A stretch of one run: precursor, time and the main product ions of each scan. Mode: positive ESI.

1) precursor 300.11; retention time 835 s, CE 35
```
120.04	129
121.12	54
138.02	1000
162.03	145
179.99	51
204.11	66
246.17	381
264.06	94
282.07	436
283.03	54
```

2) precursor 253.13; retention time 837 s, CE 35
```
90.97	203
120.09	290
163.09	43
182.08	687
207.21	171
210.25	54
211.22	47
223.17	44
224.16	49
225.16	61
233.15	1000
235.07	257
236.07	97
```

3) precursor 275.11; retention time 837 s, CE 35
```
175.23	173
185.07	370
195.55	164
196.16	818
197.22	282
215.20	216
229.15	262
230.27	193
233.99	196
246.14	153
247.12	251
255.33	249
256.47	268
257.17	1000
258.15	422
259.22	354
260.22	211
266.43	182
```

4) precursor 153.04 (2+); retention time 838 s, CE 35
```
68.92	219
92.96	76
95.04	220
107.09	105
109.03	257
110.00	153
111.13	199
112.09	220
125.02	212
131.85	134
132.77	68
135.07	988
136.02	1000
140.72	124
143.99	210
152.95	189
159.01	236
161.94	108
```

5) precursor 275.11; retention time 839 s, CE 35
```
185.11	260
196.25	595
197.21	368
215.13	204
228.99	350
230.12	214
231.08	169
234.27	174
247.05	246
255.23	292
256.51	312
257.17	1000
258.12	387
259.27	249
260.33	274
261.42	228
265.34	211
266.16	184
```

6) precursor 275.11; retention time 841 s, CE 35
```
185.16	165
196.09	319
197.14	139
215.18	229
216.43	115
229.22	184
231.13	178
239.12	131
245.12	157
247.20	204
252.26	116
255.03	189
257.06	1000
258.18	237
259.21	160
260.33	259
261.21	152
266.09	204
```

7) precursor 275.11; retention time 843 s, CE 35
```
157.02	155
185.09	214
196.08	456
197.20	198
215.03	200
216.17	135
229.24	146
231.06	366
246.21	135
247.21	182
248.59	138
256.35	180
257.12	1000
258.12	168
260.31	141
261.13	195
265.64	173
266.47	208
```

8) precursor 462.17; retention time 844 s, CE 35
```
136.06	91
184.14	64
241.13	145
243.05	74
261.05	1000
303.13	91
304.15	191
321.08	50
323.04	546
324.14	73
341.04	189
442.13	263
444.10	838
445.24	65
```

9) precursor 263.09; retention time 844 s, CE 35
```
174.05	506
217.10	248
245.94	1000
```

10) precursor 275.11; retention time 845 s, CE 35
```
157.07	155
175.08	133
185.15	238
186.73	135
196.19	630
197.17	199
214.44	136
215.19	135
229.13	265
231.01	644
245.21	145
247.11	178
255.14	149
257.12	1000
258.21	218
259.35	223
260.24	238
265.89	272
```

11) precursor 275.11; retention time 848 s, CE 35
```
145.01	261
157.13	135
175.05	126
185.05	157
186.64	229
196.12	422
197.22	155
229.22	180
230.91	1000
233.17	205
233.99	156
247.09	189
255.29	179
256.45	123
257.15	811
259.19	187
260.28	186
266.10	225
```

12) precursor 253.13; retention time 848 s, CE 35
```
90.92	62
112.13	269
120.01	412
150.11	404
192.21	59
193.11	241
194.12	66
195.18	64
207.22	81
211.19	85
217.21	47
224.24	43
225.26	68
233.21	60
235.11	1000
236.18	370
238.28	50
243.83	119
```

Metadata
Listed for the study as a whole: Medicago truncatula, blank sample
Mass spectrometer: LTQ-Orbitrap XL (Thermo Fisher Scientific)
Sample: cultivar: Jemalong A17; treatment: 18O-labeled; organism: Medicago truncatula; tissue: shoot
Dataset: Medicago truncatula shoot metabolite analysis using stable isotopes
